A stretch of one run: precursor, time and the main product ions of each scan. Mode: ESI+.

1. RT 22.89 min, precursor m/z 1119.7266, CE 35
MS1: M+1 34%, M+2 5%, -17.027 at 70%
(981.0201,100)  (1091.7460,93)  (957.7539,80)  (1083.0577,44)  (1066.5828,25)  (871.5127,16)  (817.0933,13)

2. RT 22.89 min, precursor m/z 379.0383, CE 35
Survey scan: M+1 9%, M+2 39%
(311.0383,100)  (310.0590,42)

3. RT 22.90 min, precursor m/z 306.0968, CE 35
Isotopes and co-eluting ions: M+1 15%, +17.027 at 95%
(130.1105,100)

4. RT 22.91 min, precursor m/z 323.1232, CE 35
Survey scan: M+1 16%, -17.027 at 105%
(306.0159,100)

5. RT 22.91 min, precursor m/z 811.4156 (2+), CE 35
(736.5814,100)  (680.0763,50)  (788.1505,21)  (737.4456,19)  (1164.5171,17)  (722.6514,12)  (1165.5996,11)  (801.7613,9)  (680.9860,8)  (666.5439,8)  (1221.5198,8)  (1065.4730,7)  (665.7693,7)  (793.1692,6)  (794.0783,6)  (1222.6200,5)  (728.0604,5)  (1066.5083,4)  (1166.6213,4)  (308.3208,3)  (994.4262,3)  (723.5126,3)

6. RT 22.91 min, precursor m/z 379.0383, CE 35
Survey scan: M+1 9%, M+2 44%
(310.9757,100)  (309.9954,30)

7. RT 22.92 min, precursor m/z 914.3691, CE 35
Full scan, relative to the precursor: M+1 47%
(855.9224,100)  (854.7282,93)  (437.9732,64)  (895.2033,61)  (466.4814,58)  (586.4880,53)  (461.3947,49)  (278.8193,44)  (846.7825,40)  (784.9705,39)  (795.5774,33)  (523.5056,32)  (584.1461,32)  (716.1474,30)  (362.1810,28)  (569.4719,28)  (556.1674,27)  (522.1678,26)  (844.1306,26)  (636.1450,25)  (359.3408,22)  (605.0776,22)

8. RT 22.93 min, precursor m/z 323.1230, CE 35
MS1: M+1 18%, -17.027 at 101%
(306.0277,100)

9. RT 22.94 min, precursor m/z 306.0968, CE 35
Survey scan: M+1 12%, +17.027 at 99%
(130.1065,100)

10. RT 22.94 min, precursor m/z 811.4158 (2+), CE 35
(736.6876,100)  (680.1199,51)  (737.4531,23)  (1165.5603,17)  (788.5480,16)  (722.7632,14)  (680.9585,11)  (1164.5447,11)  (793.3289,8)  (666.4797,7)  (787.8704,7)  (727.7625,6)  (1222.5933,6)  (665.7216,5)  (1065.3800,5)  (1221.5868,5)  (801.8737,5)  (1066.5042,5)  (994.4662,4)  (794.0563,4)  (995.4619,3)  (1166.5677,3)

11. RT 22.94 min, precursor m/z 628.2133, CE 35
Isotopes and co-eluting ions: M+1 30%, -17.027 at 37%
(609.2492,100)  (610.2715,24)  (415.2766,22)  (414.2855,16)  (413.1408,12)  (595.3830,11)  (416.3564,8)  (564.6904,7)  (465.6569,6)  (382.3808,6)  (462.4211,6)  (280.0038,5)  (384.1151,5)  (396.2596,5)  (463.2498,5)  (596.4379,4)  (479.5619,4)  (572.8544,4)  (383.2231,4)  (397.4194,4)  (548.9332,4)  (448.0140,4)

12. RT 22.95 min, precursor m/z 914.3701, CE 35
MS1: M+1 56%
(734.1702,100)  (752.2045,50)  (838.2313,42)  (830.8417,41)  (845.6472,39)  (891.5863,37)  (896.5450,35)  (652.5594,32)  (608.9973,31)  (396.4250,28)  (605.3836,26)  (302.3247,26)  (470.2987,25)  (680.3468,24)  (882.9466,23)  (570.7967,21)  (561.5707,21)  (520.5838,21)  (671.1746,19)  (393.1990,19)  (749.4822,17)  (590.3736,15)

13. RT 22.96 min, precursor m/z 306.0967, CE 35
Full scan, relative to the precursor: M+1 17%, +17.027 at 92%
(130.1023,100)

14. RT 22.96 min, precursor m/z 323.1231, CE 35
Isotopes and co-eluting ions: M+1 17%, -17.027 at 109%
(306.0285,100)

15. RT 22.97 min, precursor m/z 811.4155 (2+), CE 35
(736.6137,100)  (680.0974,45)  (737.4831,22)  (788.1477,14)  (680.8644,13)  (1165.5566,12)  (722.7565,12)  (1164.5098,11)  (666.1387,10)  (788.9815,8)  (801.7759,7)  (1065.4331,6)  (1066.5259,6)  (793.8837,6)  (1166.5730,6)  (1222.5642,5)  (793.1113,5)  (1221.5170,5)  (727.6957,4)  (995.5896,3)

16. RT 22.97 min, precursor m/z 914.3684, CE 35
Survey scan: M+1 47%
(767.2167,100)  (896.4123,70)  (881.9477,39)  (382.8839,34)  (732.5280,25)  (886.1380,21)  (796.2554,20)  (872.1909,19)  (733.9002,18)  (720.5055,18)  (741.7716,17)  (609.5020,17)  (738.4587,17)  (590.4647,16)  (594.2105,15)  (827.7493,14)  (359.3757,13)  (608.7471,12)  (781.3973,12)  (740.4720,11)  (524.1651,11)  (583.4183,10)

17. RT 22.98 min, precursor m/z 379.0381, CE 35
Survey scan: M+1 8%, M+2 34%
(310.9808,100)  (310.0521,40)

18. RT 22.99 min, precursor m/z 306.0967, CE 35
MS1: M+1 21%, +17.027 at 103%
(130.0955,100)

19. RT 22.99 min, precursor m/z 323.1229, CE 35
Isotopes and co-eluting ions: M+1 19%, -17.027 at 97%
(306.0488,100)

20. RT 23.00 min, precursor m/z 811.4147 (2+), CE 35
(736.5822,100)  (680.0887,46)  (737.4570,18)  (1164.4806,16)  (788.5688,14)  (1165.5225,11)  (666.1497,11)  (787.8413,9)  (723.0559,8)  (1065.4996,7)  (681.0222,7)  (793.1177,7)  (801.6766,7)  (1221.6377,7)  (722.3464,5)  (727.6574,5)  (793.9161,4)  (994.5002,4)  (1066.5558,4)  (1222.5697,3)  (1166.5289,3)

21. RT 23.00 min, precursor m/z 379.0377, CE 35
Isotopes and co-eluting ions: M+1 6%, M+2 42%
(310.9866,100)  (310.0115,36)

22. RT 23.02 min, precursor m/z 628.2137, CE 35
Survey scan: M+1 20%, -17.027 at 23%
(609.2851,100)  (610.3954,40)  (415.3003,36)  (414.2892,21)  (383.2059,16)  (595.3659,13)  (590.4424,11)  (514.8347,8)  (508.3476,8)  (416.3148,7)  (611.4920,7)  (484.4695,6)  (413.1166,6)  (396.3918,6)  (513.9371,6)  (448.1298,6)  (461.8814,5)  (436.4126,5)  (540.8276,5)  (481.0751,5)  (583.0813,5)  (435.6754,4)

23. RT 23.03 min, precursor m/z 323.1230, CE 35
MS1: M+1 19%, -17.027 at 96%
(306.0085,100)

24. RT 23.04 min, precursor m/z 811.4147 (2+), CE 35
(736.6840,100)  (680.1515,45)  (737.4625,25)  (788.1523,19)  (1165.5374,14)  (1164.6028,12)  (722.7618,12)  (680.9713,11)  (666.2505,11)  (1222.6016,7)  (1066.5648,7)  (793.2433,6)  (788.9924,6)  (1221.5300,5)  (1166.5496,5)  (793.9373,5)  (1065.4634,5)  (801.8201,5)  (994.5120,3)

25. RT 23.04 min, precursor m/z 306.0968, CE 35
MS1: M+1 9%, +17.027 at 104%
(130.1205,100)

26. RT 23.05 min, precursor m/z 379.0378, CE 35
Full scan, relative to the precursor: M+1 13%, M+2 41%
(310.9809,100)  (310.0116,29)

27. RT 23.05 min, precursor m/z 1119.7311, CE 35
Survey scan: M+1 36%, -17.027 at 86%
(730.9594,100)  (962.4529,86)  (1014.1841,38)  (777.7642,31)  (765.2281,29)  (742.3882,27)  (895.3044,22)

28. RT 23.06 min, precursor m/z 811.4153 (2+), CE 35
(736.7165,100)  (680.1363,62)  (737.4684,31)  (788.4613,27)  (1165.5831,15)  (722.7218,14)  (666.1644,13)  (1164.4928,12)  (681.0154,12)  (1066.5271,8)  (1166.6836,8)  (1222.6057,7)  (728.0463,7)  (1065.5039,6)  (793.3695,5)  (794.1921,5)  (995.4263,4)  (1221.5647,4)  (723.5330,4)  (994.3555,4)  (308.2278,4)

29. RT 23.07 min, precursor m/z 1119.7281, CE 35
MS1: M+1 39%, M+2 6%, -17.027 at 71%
(910.7533,100)  (929.6923,83)  (1031.7900,70)  (939.5393,63)  (1091.8748,58)  (1087.7214,49)  (885.6582,42)  (956.8867,32)  (859.4369,25)  (595.0776,25)  (779.3763,23)  (570.5161,22)  (957.4910,21)  (836.6187,16)  (1075.6350,15)  (817.0276,7)

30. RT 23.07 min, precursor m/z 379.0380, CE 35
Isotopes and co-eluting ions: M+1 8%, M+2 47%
(310.9509,100)  (309.9648,31)

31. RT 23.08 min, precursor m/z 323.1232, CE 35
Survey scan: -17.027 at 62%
(306.1275,100)  (305.2401,10)  (307.1468,6)  (295.0782,4)

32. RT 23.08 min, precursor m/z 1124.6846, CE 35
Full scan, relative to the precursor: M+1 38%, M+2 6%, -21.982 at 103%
(1066.6176,100)  (1065.6378,73)  (1106.6075,26)  (1105.6521,17)  (995.5708,8)  (994.5554,5)  (1038.6638,4)  (1096.6824,4)

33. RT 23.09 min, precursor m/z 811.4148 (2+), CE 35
(736.8782,100)  (680.1405,37)  (788.5781,13)  (666.1896,12)  (1165.5944,10)  (681.0182,9)  (722.7023,8)  (1222.5983,7)  (1164.5455,7)  (794.1225,6)  (793.3190,6)  (801.8383,5)  (1065.5125,4)  (666.9272,4)  (1066.6213,4)  (787.9106,4)  (723.5092,4)  (737.9784,4)  (1166.5862,3)  (994.4354,3)

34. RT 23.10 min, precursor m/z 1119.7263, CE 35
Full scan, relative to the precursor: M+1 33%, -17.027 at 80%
(1097.5679,100)  (936.9344,48)  (598.9249,41)  (1101.5322,37)  (1048.6124,23)  (1015.6144,22)  (787.2906,21)  (1083.3606,12)  (888.0538,9)

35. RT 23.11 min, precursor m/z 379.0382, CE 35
(310.9972,100)  (309.9951,30)

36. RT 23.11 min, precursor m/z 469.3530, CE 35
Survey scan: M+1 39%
(340.1188,100)  (451.2104,66)  (460.3180,41)  (408.8025,30)  (387.9748,27)  (452.1134,23)  (423.1251,20)  (458.6999,16)  (412.0575,15)  (325.1540,15)  (265.1955,13)  (404.9937,13)  (433.2167,12)  (307.2325,12)  (413.4015,9)  (381.4073,9)  (379.0337,8)  (284.1698,7)  (351.0205,7)  (411.0630,7)  (227.0369,6)  (163.0079,6)

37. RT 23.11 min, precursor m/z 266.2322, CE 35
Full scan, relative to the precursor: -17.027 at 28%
(237.9445,100)  (202.0237,71)  (251.0228,35)  (250.1349,12)  (166.0141,10)  (248.0800,10)  (174.1153,9)  (249.1502,8)  (222.9700,7)  (167.0835,7)  (137.9664,4)  (203.0954,3)

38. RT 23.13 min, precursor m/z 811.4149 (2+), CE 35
(736.6390,100)  (680.1194,49)  (788.0721,17)  (737.5298,17)  (1164.5763,14)  (666.0961,13)  (1165.5574,11)  (723.1641,8)  (1221.5787,8)  (788.8925,7)  (793.5230,7)  (1065.5195,7)  (722.4057,7)  (680.9083,6)  (1222.5677,6)  (727.6769,5)  (1066.5623,4)  (801.6854,4)  (792.7982,4)  (994.4917,4)  (1166.5050,4)  (666.9460,3)

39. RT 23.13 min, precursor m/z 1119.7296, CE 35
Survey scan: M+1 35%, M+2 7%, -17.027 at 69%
(1091.3113,100)  (651.3891,89)  (834.2646,87)  (1072.4993,83)  (849.2185,65)  (713.8288,47)  (1045.8304,45)  (1069.2358,45)  (597.2811,43)  (775.3093,37)  (962.6699,27)  (828.0994,22)  (846.5851,18)  (774.2383,14)  (477.0926,14)

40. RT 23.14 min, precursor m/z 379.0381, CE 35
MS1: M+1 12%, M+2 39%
(310.9728,100)  (310.0232,35)

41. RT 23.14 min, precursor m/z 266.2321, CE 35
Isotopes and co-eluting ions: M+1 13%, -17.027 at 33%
(238.0054,100)  (202.0922,52)  (251.0372,27)  (166.1345,14)  (249.2830,10)  (174.1149,8)  (250.0922,5)

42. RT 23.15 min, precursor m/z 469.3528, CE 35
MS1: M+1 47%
(340.1612,100)  (452.1623,37)  (379.8854,21)  (433.0992,19)  (275.2761,19)  (283.1920,18)  (451.1349,16)  (336.8820,15)  (423.7136,15)  (459.4947,14)  (454.2318,14)  (460.4308,14)  (442.9386,14)  (431.3858,14)  (441.8694,13)  (387.9672,12)  (389.1343,11)  (413.0093,11)  (357.3401,11)  (393.1803,10)  (323.3127,10)  (396.1513,8)

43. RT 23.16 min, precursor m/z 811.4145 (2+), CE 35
(736.6675,100)  (680.1570,49)  (737.5449,25)  (1165.5565,14)  (788.3870,13)  (1164.5630,13)  (722.7753,12)  (680.9925,11)  (666.1472,11)  (794.0981,9)  (1065.4524,6)  (1066.4849,6)  (1222.5477,5)  (789.0495,5)  (1221.6130,5)  (793.0754,5)  (801.8658,5)  (787.7855,5)  (727.7644,4)  (1166.6315,3)  (666.9569,3)

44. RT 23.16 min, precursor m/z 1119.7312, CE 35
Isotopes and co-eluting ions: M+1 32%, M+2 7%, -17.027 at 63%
(855.2089,100)  (683.2103,44)  (377.1990,40)  (657.5353,31)  (1007.1797,30)  (1088.5134,25)  (1041.3909,17)  (1101.3395,14)  (1037.4193,12)  (962.8000,12)

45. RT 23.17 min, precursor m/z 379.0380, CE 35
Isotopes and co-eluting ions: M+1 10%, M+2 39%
(311.0258,100)  (310.1167,41)

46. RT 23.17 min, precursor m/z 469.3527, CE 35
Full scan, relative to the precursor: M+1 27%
(451.2355,100)  (340.0911,84)  (307.0800,53)  (388.1690,43)  (453.9345,38)  (433.0521,36)  (443.9780,31)  (405.2636,23)  (452.2091,22)  (335.2582,21)  (271.0101,18)  (245.1796,14)  (255.1530,12)  (241.0594,11)  (308.2331,11)  (334.1473,11)  (337.8749,10)  (463.4839,10)  (410.2675,10)  (193.2286,9)  (338.9865,9)  (371.2762,8)

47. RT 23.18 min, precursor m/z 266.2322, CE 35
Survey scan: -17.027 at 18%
(237.9554,100)  (249.0387,75)  (202.0375,65)  (251.0834,29)  (166.0413,13)  (223.0357,11)  (167.0858,8)  (174.0975,5)  (250.0335,5)  (239.1071,4)

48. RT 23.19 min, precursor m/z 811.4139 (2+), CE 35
(736.6011,100)  (680.1462,46)  (737.5541,19)  (788.1458,18)  (1164.5244,15)  (666.0764,12)  (1165.5779,11)  (723.1439,10)  (793.2322,8)  (681.0565,7)  (1065.5493,7)  (722.3936,6)  (1221.5291,6)  (728.0065,6)  (801.7391,5)  (788.9666,5)  (1066.5459,4)  (1222.6665,4)  (666.9042,4)  (794.0391,4)  (1166.5928,3)

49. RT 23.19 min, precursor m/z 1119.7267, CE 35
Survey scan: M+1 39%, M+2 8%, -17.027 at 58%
(828.3186,100)  (1103.1235,93)  (1101.8516,43)  (663.9059,38)  (1091.7632,38)  (779.3849,17)  (957.0524,15)  (1083.2505,8)  (1003.2002,6)

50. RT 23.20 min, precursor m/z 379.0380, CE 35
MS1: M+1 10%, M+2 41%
(310.9657,100)  (309.9951,30)

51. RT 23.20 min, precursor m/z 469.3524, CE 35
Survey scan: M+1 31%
(451.0878,100)  (340.0262,56)  (461.2188,41)  (452.3287,39)  (454.9937,28)  (412.8189,28)  (433.4131,23)  (460.4264,23)  (217.0099,23)  (323.2196,22)  (453.2076,19)  (382.1802,16)  (322.3895,16)  (211.0179,16)  (440.0704,15)  (425.3501,15)  (423.4101,11)  (264.3291,11)  (361.8891,10)  (294.2576,10)  (352.9181,9)  (441.2029,8)

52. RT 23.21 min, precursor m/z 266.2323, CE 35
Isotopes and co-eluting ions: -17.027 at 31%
(238.0828,100)  (202.1289,39)  (250.9618,18)  (166.1295,12)  (249.1097,12)  (250.2211,7)  (174.1120,6)  (202.9837,5)  (167.0346,4)  (223.0394,4)  (239.1096,4)

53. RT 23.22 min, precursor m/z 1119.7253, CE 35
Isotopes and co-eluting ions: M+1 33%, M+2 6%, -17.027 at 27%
(1088.2283,100)  (893.8336,64)  (1076.6981,49)  (885.5177,42)  (1101.0250,35)  (910.5377,19)  (1091.5764,18)  (647.5318,17)  (617.3781,8)

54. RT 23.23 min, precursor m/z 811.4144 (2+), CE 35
(736.6099,100)  (680.0957,49)  (737.5023,21)  (1164.5388,16)  (722.7259,13)  (788.5438,13)  (1165.6134,12)  (787.8837,12)  (681.0007,11)  (793.1920,9)  (666.5258,8)  (1065.4921,7)  (1066.4615,7)  (1221.6243,5)  (1222.5559,5)  (665.7869,5)  (727.8168,4)  (1166.5334,4)  (308.2791,4)  (801.6766,3)  (994.5002,3)

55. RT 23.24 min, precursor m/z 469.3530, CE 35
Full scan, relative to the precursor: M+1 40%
(460.2180,100)  (451.1876,68)  (340.1594,62)  (452.0999,60)  (432.8177,59)  (308.3188,49)  (438.4800,39)  (412.7717,39)  (307.0608,32)  (428.0523,31)  (422.8379,29)  (455.0135,28)  (435.1152,22)  (415.9814,22)  (388.9616,21)  (187.2019,17)  (409.0874,16)  (327.1884,15)  (387.4095,15)  (409.9461,13)  (229.2336,12)  (425.2582,11)

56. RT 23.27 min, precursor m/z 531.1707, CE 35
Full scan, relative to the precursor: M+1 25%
(369.0677,100)  (207.0648,98)  (351.0513,36)  (175.1156,15)

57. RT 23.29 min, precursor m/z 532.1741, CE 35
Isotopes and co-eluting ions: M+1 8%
(370.0977,100)  (207.0753,75)  (208.0912,52)  (369.0196,43)  (352.1287,37)  (351.1866,11)  (175.1128,7)  (176.1681,3)

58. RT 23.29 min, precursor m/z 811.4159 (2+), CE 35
(736.5988,100)  (680.1262,47)  (737.4274,20)  (1164.5276,16)  (788.0471,16)  (722.6458,15)  (1165.5861,10)  (666.4669,9)  (680.9575,9)  (793.2283,8)  (801.7878,7)  (665.8424,6)  (1065.4742,6)  (727.8959,5)  (1221.5359,5)  (1066.4844,5)  (794.0744,5)  (1222.5570,4)  (788.8688,4)  (994.3862,4)  (1166.6379,4)

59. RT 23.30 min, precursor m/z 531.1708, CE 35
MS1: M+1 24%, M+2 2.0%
(369.0019,100)  (207.0537,95)  (351.0992,34)  (175.0301,15)  (291.1351,4)

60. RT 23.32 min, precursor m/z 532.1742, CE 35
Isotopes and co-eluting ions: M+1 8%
(370.1119,100)  (207.0617,89)  (208.0563,54)  (368.9941,38)  (352.1038,35)  (351.0872,15)  (175.0445,10)

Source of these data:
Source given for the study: Brassica oleracea var. capitata
Instrument: LTQ-FT (Thermo Fisher Scientific)
This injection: cultivar: Hatukoi; organism: Brassica oleracea var. capitata; tissue: leaf
Study: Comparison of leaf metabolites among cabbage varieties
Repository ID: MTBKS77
